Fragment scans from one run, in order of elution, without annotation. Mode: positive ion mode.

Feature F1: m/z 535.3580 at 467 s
535.3549 100.0
333.2381 74.6
225.1115 22.2
334.2465 17.1
533.3471 13.1
239.0921 10.2
347.2596 7.2
226.1148 3.8
240.0856 3.6
195.1118 3.5
369.2810 3.5
532.3494 3.3
239.0683 3.2
159.1185 3.0
365.1848 2.9
335.2503 2.9
201.1422 2.9
477.3144 2.8
207.1312 2.7
451.2764 2.6
185.0792 2.6
197.1457 2.6
160.1221 2.5
225.0576 2.4
115.0795 2.4
331.2214 2.4
222.0799 2.3
167.1217 2.3

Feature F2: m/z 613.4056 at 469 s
225.1115 100.0
613.4048 93.7
611.3917 44.4
226.1166 13.4
211.0975 7.2
227.1237 4.3
195.1011 3.9
212.0985 2.6
109.1079 2.1

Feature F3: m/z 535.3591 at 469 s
535.3557 100.0
333.2402 78.0
533.3471 18.5
225.1142 17.3
239.0922 13.8
334.2418 8.9
347.2516 6.1
532.3687 5.3
335.2165 4.6
333.1507 4.5
241.1136 4.4
335.2513 4.3
213.0805 4.3
159.1136 4.0
319.2307 4.0
226.1143 4.0
533.2787 4.0
215.1774 3.6
271.1381 3.3
241.0887 3.1
532.3102 3.1
337.2643 2.9
267.1077 2.8
369.2630 2.8
195.0668 2.7
446.3005 2.7
261.1824 2.6
129.0611 2.6

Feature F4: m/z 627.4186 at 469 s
239.1267 100.0
225.1106 58.3
627.4150 54.4
625.4092 42.7
237.1140 20.4
240.1331 12.1
597.4093 11.4
625.3373 9.6
226.1129 9.1
241.0981 8.2
624.0288 7.9
237.0769 7.7
195.0977 7.0
209.1152 7.0
624.3868 6.9
193.1167 6.5
133.1048 6.1
223.1287 6.1
207.1434 5.6
591.3970 5.4
241.1410 5.3
337.2482 5.1
201.1716 4.6
313.2160 4.4
427.2829 4.1
423.2352 4.1
457.2524 4.1
598.4189 4.1

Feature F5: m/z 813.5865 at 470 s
184.0754 100.0
355.2615 23.9
369.2776 15.8
373.2670 12.6
387.2884 11.6
337.2558 8.5
356.2645 7.4
371.2946 6.0
388.2888 5.8
811.5468 5.8
811.4800 5.7
159.1203 5.4
370.2835 5.2
357.2612 4.4
339.2629 4.2
367.2629 4.0
371.2502 4.0
185.0776 3.9
339.2378 3.8
374.2813 3.6
383.2936 3.6
372.2997 3.6
810.4781 3.1
401.3116 3.0
338.2560 2.9
337.2155 2.9
125.0030 2.8
313.2284 2.5

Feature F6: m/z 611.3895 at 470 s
611.3884 100.0
225.1112 83.5
227.1238 7.9
226.1143 6.8
211.0989 5.2
609.3864 4.5
195.1058 3.4
409.2772 2.1
608.3652 1.9
608.4156 1.8

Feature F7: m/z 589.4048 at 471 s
369.2721 100.0
203.1311 94.7
387.2856 54.2
337.2523 52.7
587.3864 40.6
355.2636 40.2
370.2799 33.6
125.1002 32.2
159.1201 30.2
161.1374 27.8
185.1233 24.0
221.1525 23.8
173.1359 19.5
213.1626 17.3
227.1822 16.6
153.0948 16.2
147.1225 16.1
199.1525 16.0
319.2425 15.4
207.1398 14.6
388.2855 14.4
115.0824 14.1
215.1842 12.9
338.2623 12.7
241.1924 12.6
157.1284 11.2
356.2646 11.1
131.0918 10.6

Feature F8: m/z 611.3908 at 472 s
611.3907 100.0
225.1117 83.2
226.1137 6.6
211.0944 3.8
409.2689 3.4
609.3684 2.6
227.1197 2.6

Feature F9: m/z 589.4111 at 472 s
369.2804 100.0
203.1323 89.8
587.3934 59.5
387.2892 54.9
337.2512 50.8
161.1348 48.7
370.2765 33.0
355.2560 30.7
159.1200 28.3
199.1496 24.6
125.1011 24.1
145.1045 20.9
147.1179 20.7
213.1660 20.6
189.1139 17.9
133.1000 16.8
175.1534 16.8
388.2937 15.9
227.1791 15.7
185.1232 15.5
586.3889 15.4
153.0979 15.0
383.2949 14.9
107.0909 14.1
165.1316 13.3
173.1383 13.1
338.2582 12.5
109.1066 12.0

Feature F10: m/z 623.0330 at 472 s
540.0067 100.0
623.0270 98.6
477.9904 39.9
558.0174 37.2
475.9946 26.7
393.9693 24.9
415.9718 19.5
413.9814 19.4
331.9535 18.2
455.9884 17.0
621.4025 15.1
237.1154 13.0
541.0067 12.3
621.3444 8.6
239.1281 8.5
457.9861 8.3
620.3983 8.0
353.9591 7.6
290.9255 7.2
351.9594 7.1
478.9891 6.9
289.9483 6.6
287.9365 6.2
311.9475 5.9
269.9364 5.8
247.9312 5.6
274.9302 5.6
292.9285 5.5

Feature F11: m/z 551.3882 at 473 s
551.3888 100.0
549.3806 33.2
225.1131 22.2
239.1268 20.4
335.2557 20.3
349.2694 9.0
335.2289 8.7
548.3588 7.1
255.1221 7.0
240.1319 5.7
159.1209 5.6
549.2769 5.3
251.0974 5.1
195.1000 5.0
283.1424 5.0
227.1110 4.9
349.1927 4.9
235.1708 4.1
239.0836 4.1
95.0926 4.0
548.4109 4.0
517.2851 3.9
333.2263 3.8
223.0500 3.7
241.1250 3.6
337.2468 3.6
97.0756 3.6
209.1209 3.6

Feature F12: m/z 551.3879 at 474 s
551.3866 100.0
549.3805 39.9
239.1248 19.3
225.1076 13.1
255.1210 11.8
349.2715 11.0
548.3590 6.5
335.2487 6.4
255.0842 6.1
169.0401 5.7
513.3262 5.1
185.0894 4.9
113.0720 4.5
293.1999 4.5
393.2410 4.5
351.2802 4.4
439.2201 4.3
241.1958 4.1
517.3313 4.1
437.2081 4.0
333.2432 3.9
226.1101 3.9
252.1044 3.8
226.1846 3.7
101.0814 3.5
299.1918 3.5
440.2415 3.4
144.0710 3.4

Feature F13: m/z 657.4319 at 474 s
657.4327 100.0
655.4119 60.6
269.1340 41.2
255.1241 29.2
655.3505 21.7
267.1235 13.4
269.1004 11.9
654.3700 11.5
147.1249 9.9
256.1282 8.8
355.2547 7.9
371.2953 7.5
654.4386 7.3
253.1458 7.0
270.1405 6.8
193.1228 6.7
267.0856 6.5
225.1180 6.4
159.1215 6.2
268.1308 5.5
333.2097 5.3
145.1098 5.3
255.1964 5.2
411.2870 5.2
209.1271 5.2
227.1266 5.1
233.1583 5.1
195.1036 4.9

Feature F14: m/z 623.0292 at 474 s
540.0096 100.0
623.0294 89.6
477.9955 43.4
558.0167 31.7
455.9811 26.4
393.9695 26.2
475.9963 25.1
621.3953 21.2
415.9751 20.3
541.0101 14.1
351.9602 12.9
331.9572 12.5
413.9725 12.0
289.9448 10.9
411.9858 8.6
239.1337 8.3
237.1094 7.8
457.9803 6.7
287.9521 6.2
559.0206 6.1
620.3849 5.8
435.9749 5.6
247.9381 5.5
332.9878 5.4
269.9355 5.3
619.3423 5.3
620.4487 5.2
478.9820 5.1

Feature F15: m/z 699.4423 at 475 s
699.4443 100.0
311.1452 14.9
697.4388 9.1
697.4786 6.9
294.2797 3.4
279.2298 3.0
309.2048 3.0
277.2125 2.3
312.1418 2.2
369.2794 2.0
313.1600 2.0
696.4655 2.0
629.4371 1.9
184.0780 1.8
161.1377 1.8
696.4354 1.6
307.1850 1.5
251.1309 1.4
665.4157 1.4
278.2064 1.2
313.1316 1.2
175.1515 1.1
309.1774 1.1
337.2485 1.1
135.1240 1.1
297.1273 1.1
293.1755 1.0
215.1806 1.0

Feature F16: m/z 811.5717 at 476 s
184.0753 100.0
371.2935 20.6
369.2802 18.2
387.2823 17.0
355.2616 12.4
337.2535 10.2
389.2755 9.2
357.2764 8.8
383.2905 8.7
809.5124 8.5
353.2408 8.3
385.3057 7.8
359.2558 7.1
161.1343 7.0
372.2892 6.8
373.2702 6.7
341.2416 6.6
159.1219 6.3
147.1203 5.5
370.2858 5.1
356.2649 4.8
335.2368 4.4
339.2698 4.3
401.2788 3.8
387.2191 3.8
354.2411 3.7
339.2324 3.6
173.1369 3.5

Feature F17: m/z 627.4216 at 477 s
627.4222 100.0
239.1267 52.6
225.1112 25.6
240.1251 7.3
625.4091 6.7
241.1393 6.3
209.1166 3.4
225.0731 3.3
227.1230 3.0
624.3969 2.1
371.2910 2.0
226.1148 2.0
163.1070 2.0
211.0950 1.9
238.1153 1.9
625.2991 1.7
597.4088 1.4
581.3820 1.4
624.0375 1.3
195.1080 1.3
215.1837 1.3
105.0752 1.2
145.1063 1.2
191.1148 1.1
189.1657 1.1
242.1424 1.1

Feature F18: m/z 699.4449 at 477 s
699.4421 100.0
311.1471 31.5
697.4413 14.0
312.1494 6.3
309.1685 4.3
277.2140 3.6
369.2795 3.1
313.1557 3.1
307.1973 3.0
696.3947 2.9
305.2174 2.7
309.2444 2.6
215.1876 2.6
629.3923 2.5
355.2614 2.4
628.4201 2.4
279.2303 2.3
333.2378 2.2
696.4514 2.2
321.2544 2.2
696.5204 2.1
267.1305 2.0
337.2585 2.0
309.1357 1.9
249.1948 1.9
235.1687 1.8
295.1541 1.8
145.1042 1.8

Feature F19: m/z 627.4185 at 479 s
627.4208 100.0
239.1262 36.3
225.1109 30.4
625.4041 25.6
241.1456 11.2
226.1202 5.4
240.1203 5.3
197.0868 3.9
625.2853 3.9
624.0409 2.6
226.0902 2.5
624.3831 2.4
209.1577 2.4
209.1113 2.2
227.1089 2.2
371.2886 2.2
105.0784 2.2
121.1047 2.1
177.1313 2.0
195.1325 2.0
221.1175 2.0
147.1227 1.9
195.0916 1.9
624.4362 1.9
591.3973 1.9
152.0361 1.9
597.3964 1.8
201.1746 1.8

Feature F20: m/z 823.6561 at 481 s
423.3219 100.0
184.0756 67.8
820.5781 46.7
819.5763 37.2
441.3315 34.9
424.3251 25.9
821.5820 21.1
442.3390 9.6
401.3140 7.2
464.3517 7.2
355.2632 7.1
427.2830 5.0
185.0779 4.9
383.2921 3.9
383.2675 3.6
423.1981 3.6
371.2941 3.5
387.2883 3.4
161.1369 3.3
357.2314 3.2
337.2375 3.2
369.2738 3.0
423.2326 3.0
185.0577 2.8
371.2549 2.7
195.1358 2.7
215.1875 2.7
369.2402 2.7

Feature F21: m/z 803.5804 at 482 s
803.5801 100.0
184.0767 49.2
401.3394 28.9
411.2880 13.2
402.3419 10.0
801.5239 5.9
412.2908 4.0
415.2801 3.4
185.0801 2.6
800.5369 2.6
357.2483 2.2
370.2812 1.9
799.5241 1.9
339.2315 1.8
403.3455 1.7
387.2795 1.6
371.2939 1.6
800.4849 1.5
369.2765 1.4
388.2980 1.3
411.2084 1.2
799.4765 1.1
402.2919 1.1
416.2855 1.1
186.0752 1.0
221.1513 1.0
401.1905 1.0

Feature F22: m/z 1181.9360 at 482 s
357.2780 100.0
371.2926 91.6
358.2823 28.2
372.2973 24.3
401.3400 23.2
339.2709 7.4
389.3089 6.9
745.5732 6.6
402.3440 6.6
373.2997 5.9
355.2601 5.0
746.5984 4.8
359.2790 4.7
221.1578 4.4
189.1682 3.8
373.2750 3.7
175.1487 3.5
746.5466 3.2
357.1941 3.0
375.2973 3.0
195.1396 2.3
207.1368 2.2
357.1625 2.2
275.2041 2.1
161.1345 2.1

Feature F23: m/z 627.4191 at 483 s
625.4053 100.0
627.4216 72.0
239.1266 67.3
225.1095 30.5
240.1324 9.4
241.1360 9.2
209.1134 6.7
226.1148 2.9
409.2732 2.8
624.0320 2.2
195.0975 2.2

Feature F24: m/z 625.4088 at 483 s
625.4067 100.0
622.0298 86.6
239.1242 46.1
225.1130 38.6
623.0315 28.3
540.0032 13.8
240.1325 7.5
241.1434 6.9
226.1168 6.5
623.3995 6.2
477.9871 5.8
209.1115 5.3
331.9506 4.9
415.9725 4.6
558.0246 3.7
541.0082 3.1
393.9613 3.0
623.3584 3.0
455.9830 2.8
495.9763 2.8
409.2722 2.7
540.9715 2.7
245.9424 2.6
559.0271 2.4
413.9832 2.4
195.1053 2.4
477.0088 2.4
622.9169 2.1

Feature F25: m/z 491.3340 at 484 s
197.0789 100.0
225.1102 59.9
491.3314 42.4
211.1023 31.6
489.3330 30.4
198.0833 14.7
225.0797 11.5
198.0636 9.8
289.1901 8.7
95.0953 7.9
123.1260 6.5
317.2398 6.5
197.0337 6.2
455.2902 6.1
428.2470 6.0
203.1032 5.8
236.1343 5.8
145.0986 5.8
111.1062 5.5
305.2151 5.5
119.0774 5.4
426.2993 5.2
224.0458 5.1
459.2576 5.1

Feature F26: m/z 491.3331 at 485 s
197.0802 100.0
489.3536 24.0
225.1101 22.3
491.3368 15.8
211.0981 13.1
198.0807 10.4
199.0962 7.3
167.0614 7.2
317.2426 5.6
489.2494 4.6
488.2893 3.9
458.3276 3.8
216.1524 3.2
195.0679 3.1
345.2367 2.8
181.0378 2.7
170.0464 2.5
351.2217 2.4
369.2743 2.4
299.2467 2.4
269.2209 2.4
212.1571 2.3
433.3410 2.3
489.2016 2.3
146.9934 2.2
488.3351 2.2
109.0944 2.2

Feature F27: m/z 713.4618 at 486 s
713.4609 100.0
325.1625 43.6
711.4851 18.4
711.4411 14.2
327.1786 6.3
326.1610 5.1
279.1179 4.9
711.3455 4.6
710.4824 4.6
225.1129 4.3
371.2981 3.5
325.0884 3.0
401.2316 3.0
275.2077 2.9
323.1567 2.7
339.2595 2.7
184.0762 2.7
307.2015 2.6
333.2342 2.6
125.0991 2.4
313.1559 2.4
281.1387 2.3
277.2253 2.3
319.2148 2.3
161.1389 2.2
337.2563 2.2
293.2102 2.1
385.2379 2.1

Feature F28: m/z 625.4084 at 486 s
622.0281 100.0
623.0320 34.7
625.4022 34.2
239.1261 28.6
540.0063 20.3
477.9893 8.5
225.1111 7.3
623.4064 7.3
475.9962 5.7
558.0240 5.5
415.9705 4.9
269.9389 4.8
237.1128 4.4
209.1139 4.0
621.8813 3.5
455.9788 3.4
393.9775 3.2
413.9749 3.1
331.9524 3.0
559.0261 3.0
623.3392 2.8
226.1117 2.8
125.9902 2.8
622.4482 2.8
301.1663 2.7
227.1278 2.7
539.9230 2.7
240.1230 2.6

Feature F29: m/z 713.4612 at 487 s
713.4634 100.0
711.4622 18.4
325.1559 15.3
711.4125 12.9
311.1470 9.2
161.1365 6.4
327.1841 5.9
710.4989 5.8
710.4354 5.4
279.1278 4.9
371.2918 4.7
307.2007 4.3
326.1715 4.0
375.1927 4.0
337.2401 3.7
277.1999 3.5
710.4026 3.5
387.2556 3.5
159.1223 2.9
369.2777 2.8
336.2480 2.8
295.2058 2.6
335.2321 2.5
333.2452 2.4
219.1751 2.4
309.1450 2.4
291.1952 2.3
293.1951 2.3

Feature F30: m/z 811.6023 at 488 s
385.3079 100.0
184.0759 65.5
355.2625 49.9
386.3130 29.3
373.2730 26.1
339.2642 17.9
356.2651 15.1
357.2718 11.2
201.1658 10.7
321.2570 10.6
161.1364 9.7
337.2502 8.9
374.2751 8.4
383.2886 7.9
215.1813 6.9
175.1537 6.6
235.1662 6.2
149.1386 5.9
159.1205 5.9
189.1682 5.7
369.2743 5.7
809.5275 5.6
221.1571 5.4
401.3050 5.4
185.0790 5.1
223.1731 5.1
209.1554 5.1
249.1856 5.1

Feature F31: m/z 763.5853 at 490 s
371.2941 100.0
184.0763 75.5
357.2785 68.4
372.2956 32.0
161.1372 21.1
221.1570 20.8
215.1813 19.6
339.2712 18.5
321.2545 17.4
358.2747 14.7
761.4782 14.3
201.1653 14.1
355.2631 12.8
229.1939 12.1
235.1707 9.9
135.1223 9.7
185.0762 9.3
209.1552 9.1
339.2286 8.6
207.1424 8.1
147.1204 8.1
177.1305 7.9
159.1183 7.6
243.2091 7.6
189.1641 7.5
173.1226 7.1
203.1789 7.1
289.2161 7.0

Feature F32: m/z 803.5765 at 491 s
803.5780 100.0
801.5639 79.9
184.0763 43.1
413.2652 8.7
415.2758 7.8
411.2807 5.4
800.4718 3.6
416.2868 3.5
800.5453 3.4
799.5339 3.3
185.0764 3.2
371.2921 2.1
412.2895 1.8
414.2581 1.7

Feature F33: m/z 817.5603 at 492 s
817.5612 100.0
184.0756 32.5
815.5379 15.3
427.2786 8.8
428.2767 3.9
814.5287 3.1
813.5082 2.3
185.0817 1.7
371.2781 1.2
357.2601 1.1
356.2535 1.0
386.3127 1.0
429.2425 1.0
413.2567 1.0
814.4398 0.9
383.2630 0.9
383.2950 0.9
385.2753 0.8
104.1122 0.8
355.2655 0.8
428.1989 0.8
477.3163 0.7
425.2888 0.7
445.3145 0.7
796.5394 0.7
367.2923 0.7
815.3373 0.7
223.1365 0.7

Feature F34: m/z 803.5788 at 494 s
801.5624 100.0
184.0767 82.7
803.5785 66.4
800.5322 6.8
415.2776 6.6
413.2766 4.3
185.0786 4.2
411.2867 4.0
799.5331 3.3
416.2769 2.3
371.2815 2.2
801.3087 2.0

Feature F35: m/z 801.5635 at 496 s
801.5627 100.0
184.0761 40.9
799.5436 9.0
798.5206 3.4
185.0800 2.8
415.2734 2.6
371.2885 2.5
369.2759 2.1
413.2660 1.8
797.5239 1.7
387.2939 1.5
411.2874 1.4
358.2857 1.4
357.2858 1.2
799.3510 1.1
355.2611 1.1
387.2573 1.0
370.2823 0.9
411.2422 0.9
797.4318 0.9
799.3976 0.8
372.2958 0.8

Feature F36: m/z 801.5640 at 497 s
801.5647 100.0
184.0759 35.4
799.5385 4.9
371.2943 2.4
185.0804 2.2
411.2813 1.7
372.2970 1.4
409.2690 1.3
798.5074 1.3
797.5359 1.0
413.2710 1.0
369.2851 1.0
355.2666 0.9
357.2635 0.8
356.2614 0.8
370.2804 0.7

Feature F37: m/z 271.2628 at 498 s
271.2657 100.0
103.0825 47.9
117.0932 27.8
135.1251 18.1
95.0911 16.4
131.1151 10.2
187.1716 10.2
111.1182 9.7
125.1045 9.6
97.0723 8.4
145.1248 8.3
107.0920 7.8
121.1086 7.8
103.0441 6.8
109.1094 6.8
139.1183 6.7
109.0802 6.5
103.0635 6.0
109.1256 5.8
109.0954 5.5
123.1077 5.4
173.1523 4.5
97.0895 4.5
163.1508 4.5
159.1380 4.2
182.1546 4.0
118.1001 3.9
172.0880 3.8

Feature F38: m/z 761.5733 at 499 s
371.2943 100.0
184.0755 83.2
355.2602 42.9
357.2752 34.7
372.2962 22.9
339.2640 19.8
321.2584 17.1
373.2732 15.5
161.1356 14.6
195.1383 13.7
201.1671 13.7
175.1517 12.9
209.1549 10.6
761.5730 10.5
221.1540 10.4
135.1233 10.3
189.1657 10.3
369.2822 10.0
149.1362 9.9
215.1846 9.7
147.1183 9.6
340.2683 9.3
759.4786 9.1
289.2176 9.1
177.1337 8.7
356.2685 8.7
235.1732 8.4
337.2528 8.0

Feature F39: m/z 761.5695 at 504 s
184.0746 100.0
387.2866 62.2
369.2757 42.6
355.2608 39.4
357.2808 37.9
371.2940 37.7
337.2520 27.4
388.2947 22.0
759.4953 18.7
339.2581 18.3
161.1358 17.4
373.2735 15.4
370.2736 15.1
758.4869 12.4
221.1603 12.1
215.1833 11.1
175.1491 10.9
159.1196 10.9
185.0806 10.8
207.1365 10.6
201.1693 10.5
356.2683 10.4
338.2575 10.0
358.2829 10.0
321.2609 9.9
372.2986 9.4
761.5797 8.7
356.2316 8.1

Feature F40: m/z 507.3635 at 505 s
507.3675 100.0
211.0957 85.6
505.3814 26.0
225.1110 11.8
239.1281 11.3
504.3652 10.8
215.1206 8.9
467.3010 8.8
214.1448 6.8
309.2601 6.7
203.1089 6.6
240.1243 6.0
191.1104 5.7
212.1152 5.7
504.3272 5.7
135.1208 5.4
149.0611 5.3
161.1322 5.1

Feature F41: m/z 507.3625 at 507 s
507.3617 100.0
211.0974 81.1
505.3904 31.6
197.0813 19.4
239.1190 16.3
212.1034 12.9
225.1180 8.9
505.3047 7.2
307.2134 5.5
121.0978 5.3
504.3139 5.2
467.3491 5.1
377.1940 5.0
467.3161 4.9
239.0846 4.5
477.3452 4.5

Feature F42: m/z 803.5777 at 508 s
803.5749 100.0
801.5613 80.0
184.0761 19.9
800.5577 10.2
799.5536 7.0
411.2857 6.6
415.2829 6.1
413.2645 2.5
412.2846 2.4
433.2832 2.1
801.2973 1.9

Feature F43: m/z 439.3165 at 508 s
439.3124 100.0
437.3428 4.9
437.3011 2.9
227.1813 1.9
147.1195 1.8

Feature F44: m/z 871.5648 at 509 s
803.5782 100.0
801.5626 64.3
804.5696 54.1
871.5737 34.3
802.5674 32.9
801.4926 23.2
869.5347 21.8
869.5825 16.3
805.5778 16.3
371.2908 14.9
869.4654 13.6
867.5613 12.3
184.0757 10.7
868.5725 10.7
868.5086 9.6
799.5492 9.1
802.4254 8.1
801.4202 7.9
800.5168 7.3
277.1994 7.1
803.3382 7.0
369.2553 6.7
815.5623 6.0
804.4269 5.9
411.3027 5.9
802.3270 5.7
799.5133 5.7
802.3870 5.5

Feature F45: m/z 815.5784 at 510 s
815.5783 100.0
184.0754 50.6
813.5264 11.3
812.5557 4.1
185.0775 3.7
371.2787 3.5
811.5262 2.9
413.2714 2.8
423.2627 2.6
385.3153 2.1
813.4566 2.1
425.2012 2.1
373.2744 2.0
415.2700 1.9
425.3108 1.9
161.1337 1.7
429.2523 1.6
386.3008 1.6
369.2674 1.6
755.5608 1.6
783.4784 1.6
425.2833 1.5
431.2428 1.5
812.5140 1.5
385.2878 1.4
426.3167 1.4
249.1494 1.3
340.2611 1.3

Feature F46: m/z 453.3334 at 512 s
453.3365 100.0
451.3078 4.4
196.1026 3.7

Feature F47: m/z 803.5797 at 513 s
803.5801 100.0
801.5598 20.3
800.5534 12.6
184.0751 9.8
415.2808 8.4
799.5539 8.2
411.2844 4.0
433.2910 3.1
416.2848 2.1
412.2895 1.3
413.2647 0.8
434.3025 0.7
185.0790 0.6
801.3842 0.6
371.2779 0.6
799.4048 0.5
411.2020 0.5
801.2975 0.5

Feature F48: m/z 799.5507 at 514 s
799.5493 100.0
184.0770 28.7
797.5407 10.3
411.2863 9.3
371.2952 7.3
415.2804 7.2
357.2726 4.6
369.2803 4.3
409.2703 3.4
355.2613 2.8
387.2791 2.3
337.2490 2.1
185.0803 2.1
161.1322 2.0
385.2957 2.0
413.2550 1.6
370.2875 1.6
372.2940 1.6
339.2731 1.5
412.2828 1.5
795.4869 1.5
433.2897 1.3
388.2981 1.3
796.5220 1.3
797.3615 1.2
175.1520 1.2
416.2840 1.2
409.2202 1.1

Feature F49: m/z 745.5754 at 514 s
371.2917 100.0
357.2804 57.3
743.4734 49.6
184.0753 45.0
161.1383 31.7
201.1649 25.0
372.2992 22.9
135.1232 22.1
355.2523 21.7
207.1402 20.3
293.2149 19.4
742.5150 18.6
741.4937 16.6
221.1528 15.1
163.1505 14.9
175.1470 14.4
279.2311 14.1
309.2410 13.6
358.2751 13.2
211.1331 12.7
215.1792 12.6
742.4762 12.5
147.1187 12.4
275.2045 11.9
369.2783 11.8
277.2183 11.6
743.4200 11.2
149.1368 11.1

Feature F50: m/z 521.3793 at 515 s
521.3790 100.0
225.1105 68.9
519.3716 9.3
211.0947 6.3
226.1173 5.2
518.3384 3.5
519.2239 3.3
519.3070 3.0
212.1044 2.5
195.1051 2.4
131.0543 1.9
489.3144 1.8
279.1166 1.7

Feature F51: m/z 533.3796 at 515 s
239.1266 100.0
225.1115 62.3
533.3781 31.2
241.1451 18.7
209.1187 14.6
240.1223 10.5
531.3651 9.6
240.1431 6.4
237.1192 4.5
531.2877 4.2
531.3179 3.9
227.1281 3.7
226.1059 3.3
279.1353 3.3
242.1391 3.0
175.1531 2.9
211.0986 2.7
530.5253 2.6
205.1957 2.6
531.4513 2.5
304.8588 2.4
193.1545 2.4
215.1765 2.4
228.1208 2.4
241.0636 2.4

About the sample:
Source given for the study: animalia
MS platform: maXis
Preparation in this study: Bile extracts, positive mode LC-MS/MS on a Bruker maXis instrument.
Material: bile
Method: positive mode LC-MS/MS, maXis
Study: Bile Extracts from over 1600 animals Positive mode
